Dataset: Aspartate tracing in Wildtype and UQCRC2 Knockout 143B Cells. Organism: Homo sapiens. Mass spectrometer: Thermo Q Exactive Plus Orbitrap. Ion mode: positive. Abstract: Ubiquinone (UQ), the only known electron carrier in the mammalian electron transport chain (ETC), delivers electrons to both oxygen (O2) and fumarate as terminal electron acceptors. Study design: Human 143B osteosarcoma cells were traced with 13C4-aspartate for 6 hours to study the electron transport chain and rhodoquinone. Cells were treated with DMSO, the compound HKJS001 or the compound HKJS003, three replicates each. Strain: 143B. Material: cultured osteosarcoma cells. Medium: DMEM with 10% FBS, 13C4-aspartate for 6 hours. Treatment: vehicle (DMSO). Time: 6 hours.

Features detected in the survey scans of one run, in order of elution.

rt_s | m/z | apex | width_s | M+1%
586 | 255.195 | 3.0e4 | 28 | -
588 | 184.070 | 1.3e5 | 9 | -
588 | 262.073 | 6.9e4 | 13 | -
588 | 109.029 | 6.3e4 | 17 | -
588 | 171.101 | 4.6e4 | 28 | -
588 | 209.059 | 4.1e4 | 16 | -
588 | 454.815 | 3.8e4 | 16 | -
589 | 336.894 | 3.5e5 | 22 | -
589 | 134.027 | 2.2e5 | 20 | -
589 | 188.107 | 5.2e4 | 122 | -
589 | 235.004 | 4.5e4 | 12 | -
589 | 474.948 | 4.4e4 | 13 | -
589 | 209.153 | 4.4e4 | 62 | -
589 | 433.886 | 3.9e4 | 12 | -
590 | 278.994 | 2.4e5 | 19 | -
590 | 461.918 | 8.2e4 | 17 | -
590 | 556.793 | 6.4e4 | 20 | -
590 | 654.769 | 5.1e4 | 17 | -
590 | 171.156 | 4.7e4 | 7 | -
590 | 171.005 | 4.1e4 | 13 | -
590 | 160.043 | 3.6e4 | 13 | -
590 | 251.185 | 3.5e4 | 14 | -
590 | 157.086 | 3.4e4 | 20 | -
590 | 151.086 | 3.2e4 | 22 | -
592 | 376.971 | 1.3e5 | 17 | -
592 | 316.907 | 6.6e4 | 20 | -
592 | 378.966 | 6.6e4 | 17 | -
592 | 283.019 | 3.9e4 | 17 | -
593 | 280.990 | 8.7e4 | 22 | -
593 | 243.026 | 5.5e4 | 29 | -
593 | 415.884 | 4.2e4 | 17 | -
593 | 175.112 | 3.2e4 | 19 | -
595 | 164.136 | 3.9e4 | 86 | -
595 | 82.066 | 2.7e4 | 12 | -
596 | 88.073 | 7.9e4 | 51 | -
596 | 184.048 | 7.7e4 | 16 | -
596 | 184.065 | 6.9e4 | 36 | -
596 | 262.139 | 5.6e4 | 20 | -
596 | 184.133 | 3.7e4 | 12 | -
596 | 237.184 | 3.2e4 | 28 | -
596 | 92.058 | 2.9e4 | 6 | -
596 | 166.107 | 2.7e4 | 13 | -
596 | 314.284 | 2.5e4 | 12 | -
598 | 292.102 | 4.3e4 | 6 | -
598 | 99.056 | 2.8e4 | 39 | -
599 | 304.161 | 4.2e4 | 22 | -
599 | 364.226 | 2.8e4 | 12 | -
601 | 310.113 | 1.8e5 | 16 | -
601 | 276.155 | 9.0e4 | 16 | -
601 | 567.968 | 4.7e4 | 20 | -
601 | 199.170 | 4.1e4 | 22 | -
601 | 178.134 | 3.7e4 | 17 | -
601 | 283.190 | 3.1e4 | 28 | -
602 | 627.948 | 1.3e5 | 19 | 29
602 | 205.154 | 6.0e4 | 20 | -
602 | 316.894 | 3.9e4 | 14 | -
602 | 165.091 | 3.6e4 | 23 | -
602 | 278.909 | 3.3e4 | 20 | -
602 | 185.117 | 3.2e4 | 29 | -
602 | 211.169 | 3.0e4 | 12 | -
603 | 205.082 | 1.4e5 | 16 | -
603 | 725.925 | 1.0e5 | 23 | -
603 | 151.087 | 3.8e4 | 9 | -
603 | 179.107 | 3.1e4 | 19 | -
605 | 529.970 | 2.8e5 | 20 | 22
605 | 273.037 | 5.3e4 | 17 | -
605 | 267.143 | 4.7e4 | 41 | -
605 | 352.305 | 3.8e4 | 36 | -
605 | 252.144 | 3.8e4 | 13 | -
605 | 84.012 | 2.7e4 | 12 | -
605 | 101.108 | 2.6e4 | 15 | -
606 | 212.086 | 1.4e5 | 60 | -
606 | 212.086 | 1.3e5 | 19 | -
606 | 398.993 | 6.7e4 | 16 | -
606 | 570.998 | 4.9e4 | 20 | -
606 | 212.108 | 4.6e4 | 30 | -
606 | 282.154 | 2.9e4 | 19 | -
608 | 88.040 | 3.1e5 | 17 | -
608 | 136.062 | 3.1e5 | 58 | -
608 | 343.959 | 6.7e4 | 13 | -
608 | 693.010 | 6.5e4 | 15 | -
609 | 301.017 | 8.1e4 | 17 | -
609 | 403.939 | 5.4e4 | 19 | -
609 | 213.112 | 5.2e4 | 199 | -
609 | 183.095 | 4.7e4 | 122 | -
609 | 141.138 | 3.6e4 | 35 | -
609 | 173.165 | 3.4e4 | 35 | -
609 | 220.169 | 3.0e4 | 23 | -
611 | 207.998 | 2.3e5 | 17 | -
611 | 244.066 | 8.3e4 | 19 | -
611 | 171.157 | 5.5e4 | 12 | -
611 | 263.993 | 3.7e4 | 10 | -
611 | 162.022 | 3.4e4 | 10 | -
611 | 516.425 | 3.2e4 | 12 | -
612 | 567.061 | 4.7e4 | 15 | -
612 | 752.070 | 3.6e4 | 9 | -
612 | 127.112 | 3.2e4 | 73 | -
612 | 237.185 | 2.8e4 | 16 | -
614 | 584.088 | 2.3e5 | 16 | 22
614 | 422.035 | 2.0e5 | 16 | -
614 | 397.165 | 1.9e5 | 33 | -
614 | 589.044 | 1.4e5 | 16 | -
614 | 262.050 | 1.1e5 | 41 | -
614 | 426.991 | 6.7e4 | 17 | -
614 | 136.084 | 3.6e4 | 25 | -
614 | 207.138 | 3.1e4 | 26 | -
615 | 291.129 | 4.3e5 | 13 | 10
615 | 408.019 | 1.0e5 | 17 | -
615 | 618.197 | 9.7e4 | 17 | -
615 | 298.096 | 6.1e4 | 29 | -
615 | 90.018 | 3.6e4 | 9 | -
615 | 612.119 | 3.4e4 | 9 | -
615 | 206.154 | 3.2e4 | 29 | -
615 | 281.247 | 3.1e4 | 16 | -
615 | 214.159 | 3.0e4 | 10 | -
617 | 144.048 | 1.8e5 | 47 | -
617 | 97.029 | 1.2e5 | 16 | -
617 | 176.037 | 5.1e4 | 13 | -
618 | 171.102 | 4.6e4 | 23 | -
618 | 295.143 | 4.6e4 | 15 | -
618 | 213.048 | 3.9e4 | 12 | -
619 | 191.066 | 2.3e5 | 17 | -
619 | 529.986 | 4.5e4 | 17 | -
619 | 212.081 | 4.1e4 | 42 | -
619 | 118.123 | 3.2e4 | 31 | -
621 | 215.154 | 3.9e5 | 9 | -
621 | 617.947 | 1.1e5 | 12 | -
621 | 304.175 | 3.7e4 | 26 | -
621 | 267.107 | 3.4e4 | 36 | -
621 | 122.060 | 3.0e4 | 12 | -
622 | 364.064 | 7.8e4 | 15 | -
622 | 175.144 | 6.0e4 | 22 | -
622 | 171.156 | 5.5e4 | 20 | -
622 | 214.180 | 4.1e4 | 17 | -
624 | 427.095 | 2.5e5 | 16 | 17
624 | 173.081 | 5.3e4 | 70 | -
624 | 398.168 | 4.3e4 | 23 | -
624 | 344.227 | 3.8e4 | 38 | -
624 | 213.123 | 2.7e4 | 25 | -
625 | 333.058 | 7.2e4 | 15 | -
625 | 287.087 | 5.1e4 | 12 | -
625 | 134.060 | 4.9e4 | 152 | -
627 | 122.071 | 3.7e5 | 49 | -
627 | 127.039 | 9.4e4 | 15 | -
627 | 225.016 | 7.0e4 | 13 | -
627 | 617.821 | 6.3e4 | 32 | -
627 | 243.026 | 5.9e4 | 19 | -
627 | 207.005 | 5.1e4 | 12 | -
627 | 449.076 | 3.4e4 | 6 | -
627 | 199.133 | 3.2e4 | 16 | -
628 | 243.143 | 1.5e5 | 17 | -
628 | 283.018 | 1.4e5 | 16 | -
628 | 261.037 | 6.0e4 | 16 | -
628 | 151.112 | 4.8e4 | 121 | -
628 | 404.202 | 4.7e4 | 13 | -
628 | 226.180 | 4.7e4 | 86 | -
628 | 181.059 | 3.4e4 | 58 | -
628 | 115.131 | 2.9e4 | 23 | -
630 | 327.079 | 2.6e5 | 13 | 16
630 | 343.053 | 8.5e4 | 15 | -
630 | 484.276 | 5.4e4 | 19 | -
630 | 177.050 | 4.4e4 | 10 | -
630 | 199.032 | 3.9e4 | 9 | -
631 | 299.085 | 5.3e4 | 9 | -
631 | 126.128 | 4.2e4 | 105 | -
631 | 280.113 | 4.0e4 | 6 | -
631 | 173.156 | 3.3e4 | 12 | -
633 | 618.198 | 7.8e4 | 22 | -
633 | 198.128 | 4.2e4 | 9 | -
633 | 612.181 | 4.0e4 | 45 | -
633 | 364.226 | 3.6e4 | 25 | -
634 | 205.004 | 7.5e4 | 137 | -
634 | 123.117 | 3.7e4 | 57 | -
634 | 214.159 | 2.7e4 | 7 | -
634 | 97.040 | 2.7e4 | 9 | -
635 | 300.983 | 7.0e4 | 45 | -
635 | 171.157 | 4.8e4 | 23 | -
635 | 404.025 | 4.1e4 | 15 | -
635 | 176.093 | 3.6e4 | 16 | -
637 | 618.072 | 8.0e4 | 19 | -
637 | 236.957 | 5.4e4 | 39 | -
637 | 706.223 | 4.7e4 | 9 | -
637 | 227.127 | 4.0e4 | 38 | -
637 | 137.060 | 3.3e4 | 17 | -
637 | 103.087 | 2.9e4 | 17 | -
638 | 330.073 | 1.7e5 | 122 | -
638 | 188.176 | 1.1e5 | 57 | -
638 | 436.865 | 5.2e4 | 31 | -
638 | 516.425 | 4.2e4 | 23 | -
638 | 274.216 | 3.7e4 | 23 | -
640 | 281.939 | 5.6e4 | 51 | -
640 | 380.857 | 3.8e4 | 17 | -
640 | 269.247 | 3.6e4 | 19 | -
640 | 164.115 | 3.6e4 | 10 | -
641 | 203.006 | 4.0e5 | 141 | 14
641 | 263.087 | 1.2e5 | 12 | -
641 | 74.095 | 7.5e4 | 31 | -
641 | 379.915 | 4.5e4 | 29 | -
641 | 185.117 | 4.1e4 | 29 | -
641 | 319.923 | 4.0e4 | 22 | -
641 | 147.984 | 3.9e4 | 35 | -
641 | 300.891 | 3.9e4 | 20 | -
641 | 221.117 | 3.5e4 | 16 | -
643 | 259.957 | 1.5e5 | 50 | -
643 | 122.097 | 3.7e4 | 32 | -
643 | 98.060 | 3.2e4 | 12 | -
643 | 160.116 | 3.1e4 | 12 | -
644 | 142.948 | 1.4e5 | 51 | -
644 | 134.118 | 8.5e4 | 34 | -
644 | 340.080 | 6.6e4 | 12 | -
644 | 137.071 | 5.1e4 | 112 | -
644 | 136.084 | 3.4e4 | 19 | -
644 | 220.925 | 3.4e4 | 22 | -
644 | 141.102 | 3.0e4 | 16 | -
644 | 391.284 | 3.0e4 | 16 | -
646 | 126.066 | 3.1e4 | 17 | -
649 | 145.985 | 8.5e4 | 147 | -
649 | 636.144 | 6.4e4 | 17 | -
649 | 618.072 | 5.4e4 | 22 | -
649 | 255.231 | 5.0e4 | 86 | -
649 | 166.107 | 2.7e4 | 15 | -
650 | 616.168 | 1.2e5 | 15 | -
650 | 307.584 | 5.9e4 | 13 | -
650 | 195.138 | 5.8e4 | 116 | -
650 | 733.104 | 5.2e4 | 13 | -
650 | 399.144 | 5.2e4 | 74 | -
650 | 251.185 | 4.6e4 | 20 | -
650 | 184.070 | 3.3e4 | 17 | -
650 | 143.081 | 3.1e4 | 15 | -
650 | 212.127 | 2.9e4 | 10 | -
652 | 185.111 | 1.7e5 | 10 | -
652 | 115.123 | 4.0e4 | 58 | -
652 | 101.108 | 4.0e4 | 63 | -
652 | 99.056 | 3.3e4 | 15 | -
652 | 220.169 | 3.0e4 | 15 | -
653 | 669.078 | 2.5e5 | 15 | 42
653 | 271.143 | 7.6e4 | 26 | -
653 | 519.178 | 5.8e4 | 17 | -
653 | 283.263 | 3.3e4 | 17 | -
653 | 135.117 | 3.2e4 | 16 | -
654 | 635.142 | 3.1e5 | 13 | -
654 | 105.954 | 7.1e4 | 105 | -
654 | 651.114 | 5.6e4 | 12 | -
654 | 346.046 | 4.1e4 | 34 | -
654 | 274.216 | 3.0e4 | 15 | -
656 | 307.083 | 2.3e5 | 17 | -
656 | 238.038 | 7.3e4 | 13 | -
656 | 198.149 | 6.2e4 | 108 | -
656 | 617.946 | 4.7e4 | 12 | -
656 | 235.913 | 4.5e4 | 119 | -
656 | 298.186 | 4.5e4 | 20 | -
656 | 197.117 | 3.3e4 | 48 | -
657 | 277.103 | 2.5e5 | 15 | -
657 | 259.092 | 1.7e5 | 13 | -
657 | 212.085 | 1.3e5 | 58 | -
657 | 233.915 | 5.7e4 | 109 | -
657 | 121.966 | 5.2e4 | 23 | -
657 | 215.128 | 4.2e4 | 140 | -
657 | 170.093 | 3.8e4 | 16 | -
657 | 686.200 | 3.4e4 | 13 | -
657 | 335.279 | 3.3e4 | 12 | -
657 | 225.138 | 3.2e4 | 20 | -
659 | 212.086 | 1.1e5 | 41 | -
659 | 181.031 | 2.7e4 | 15 | -
660 | 257.153 | 4.6e4 | 10 | -
660 | 204.123 | 3.5e4 | 20 | -
660 | 221.117 | 3.1e4 | 31 | -
662 | 88.079 | 7.2e4 | 25 | -
663 | 285.069 | 3.7e4 | 12 | -
663 | 141.102 | 3.5e4 | 9 | -
663 | 199.133 | 3.5e4 | 26 | -
663 | 97.040 | 3.3e4 | 44 | -
663 | 270.242 | 3.0e4 | 10 | -
663 | 283.190 | 2.7e4 | 13 | -
665 | 263.087 | 2.0e5 | 17 | -
665 | 192.102 | 4.9e4 | 109 | -
665 | 127.123 | 4.6e4 | 44 | -
665 | 604.921 | 4.1e4 | 16 | -
665 | 280.096 | 3.8e4 | 9 | -
665 | 169.122 | 3.0e4 | 12 | -
666 | 484.975 | 3.1e5 | 19 | 14
666 | 245.076 | 1.6e5 | 16 | -
666 | 124.041 | 1.2e5 | 16 | -
666 | 271.053 | 1.2e5 | 15 | -
666 | 506.943 | 1.0e5 | 20 | -
666 | 502.002 | 9.3e4 | 16 | -
666 | 253.085 | 6.4e4 | 12 | -
666 | 444.031 | 5.7e4 | 38 | -
666 | 227.200 | 3.3e4 | 13 | -
666 | 179.107 | 3.0e4 | 13 | -
668 | 506.958 | 3.8e4 | 7 | -
668 | 227.154 | 3.3e4 | 17 | -
668 | 200.128 | 3.3e4 | 10 | -
669 | 121.966 | 3.9e4 | 47 | -
669 | 98.060 | 3.1e4 | 16 | -
669 | 162.091 | 2.8e4 | 7 | -
669 | 103.087 | 2.6e4 | 20 | -
670 | 335.279 | 4.0e4 | 15 | -
670 | 259.021 | 3.9e4 | 23 | -
670 | 137.060 | 3.5e4 | 16 | -
670 | 206.190 | 3.2e4 | 48 | -
670 | 294.206 | 3.1e4 | 19 | -
670 | 235.117 | 2.6e4 | 20 | -
672 | 215.154 | 4.0e5 | 6 | 17
672 | 171.156 | 6.4e4 | 25 | -
673 | 185.111 | 1.9e5 | 10 | -
673 | 403.998 | 4.0e4 | 23 | -
673 | 187.108 | 3.3e4 | 15 | -
675 | 122.097 | 5.5e4 | 150 | -
675 | 212.081 | 4.3e4 | 22 | -
675 | 283.190 | 2.7e4 | 9 | -
676 | 189.160 | 3.8e5 | 20 | -
676 | 362.985 | 1.7e5 | 26 | -
676 | 341.003 | 1.0e5 | 20 | -
676 | 400.969 | 5.7e4 | 29 | -
678 | 103.956 | 1.6e5 | 154 | -
678 | 384.966 | 4.8e4 | 41 | -
678 | 213.185 | 4.8e4 | 172 | -
678 | 382.959 | 4.0e4 | 29 | -
678 | 148.076 | 3.6e4 | 47 | -
678 | 213.148 | 3.5e4 | 34 | -
678 | 440.962 | 3.4e4 | 17 | -
678 | 207.138 | 2.9e4 | 12 | -
679 | 202.997 | 7.2e4 | 17 | -
679 | 214.159 | 4.1e4 | 36 | -
679 | 215.016 | 4.0e4 | 23 | -
679 | 127.112 | 3.9e4 | 17 | -
679 | 612.181 | 3.5e4 | 13 | -
679 | 251.185 | 3.3e4 | 17 | -
679 | 237.185 | 3.2e4 | 42 | -
681 | 460.949 | 4.8e4 | 41 | -
681 | 204.138 | 4.6e4 | 294 | -
681 | 323.996 | 3.9e4 | 19 | -
681 | 358.233 | 3.5e4 | 26 | -
681 | 287.240 | 3.1e4 | 13 | -
681 | 138.103 | 2.5e4 | 10 | -
682 | 760.218 | 4.5e4 | 112 | -
682 | 98.060 | 4.0e4 | 15 | -
682 | 227.200 | 3.7e4 | 36 | -
682 | 166.107 | 3.0e4 | 19 | -
684 | 483.991 | 1.4e5 | 23 | -
684 | 295.226 | 4.6e4 | 13 | -
684 | 212.108 | 3.9e4 | 85 | -
684 | 516.425 | 3.6e4 | 73 | -
684 | 181.059 | 3.1e4 | 12 | -
685 | 223.169 | 4.8e4 | 92 | -
685 | 267.195 | 4.4e4 | 143 | -
685 | 420.331 | 3.6e4 | 34 | -
685 | 125.060 | 3.5e4 | 57 | -
685 | 371.339 | 3.4e4 | 73 | -
685 | 211.133 | 2.6e4 | 25 | -
686 | 256.030 | 5.1e4 | 28 | -
686 | 505.960 | 4.8e4 | 19 | -
686 | 267.143 | 4.5e4 | 138 | -
686 | 137.071 | 3.5e4 | 20 | -
686 | 227.154 | 3.4e4 | 55 | -
686 | 126.066 | 2.9e4 | 22 | -
686 | 200.128 | 2.8e4 | 15 | -
688 | 164.128 | 1.0e5 | 42 | -
688 | 289.980 | 5.1e4 | 26 | -
688 | 199.133 | 4.4e4 | 17 | -
688 | 274.216 | 3.6e4 | 50 | -
688 | 225.148 | 3.4e4 | 12 | -
688 | 418.379 | 3.2e4 | 7 | -
688 | 165.102 | 2.8e4 | 13 | -
688 | 146.154 | 2.7e4 | 15 | -
689 | 369.249 | 2.3e5 | 23 | 18
689 | 88.073 | 7.7e4 | 38 | -
689 | 165.091 | 4.2e4 | 80 | -
689 | 132.077 | 3.9e4 | 10 | -
691 | 115.087 | 1.5e5 | 26 | -
691 | 185.128 | 1.3e5 | 29 | -
691 | 201.123 | 3.6e4 | 19 | -
691 | 173.156 | 3.6e4 | 79 | -
691 | 428.036 | 2.8e4 | 12 | -
692 | 137.060 | 3.7e4 | 31 | -
692 | 216.123 | 3.4e4 | 15 | -
694 | 243.185 | 1.3e5 | 10 | -
694 | 122.081 | 4.2e4 | 92 | -
694 | 141.102 | 4.1e4 | 32 | -
694 | 124.052 | 3.9e4 | 101 | -
695 | 133.097 | 3.4e5 | 22 | -
695 | 306.093 | 7.2e4 | 13 | -
695 | 325.143 | 4.3e4 | 51 | -
695 | 206.139 | 3.6e4 | 15 | -
697 | 176.093 | 3.3e4 | 19 | -
697 | 230.175 | 2.9e4 | 16 | -
698 | 159.157 | 4.1e4 | 10 | -
698 | 612.181 | 3.2e4 | 44 | -
698 | 162.091 | 2.9e4 | 16 | -
700 | 101.071 | 3.6e4 | 57 | -
700 | 181.059 | 3.3e4 | 31 | -
700 | 206.190 | 3.1e4 | 36 | -
700 | 294.206 | 3.0e4 | 10 | -
700 | 166.107 | 3.0e4 | 7 | -
700 | 202.122 | 2.8e4 | 23 | -
701 | 124.041 | 1.4e5 | 10 | -
701 | 243.158 | 9.0e4 | 23 | -
701 | 177.127 | 4.8e4 | 57 | -
701 | 281.247 | 4.0e4 | 35 | -
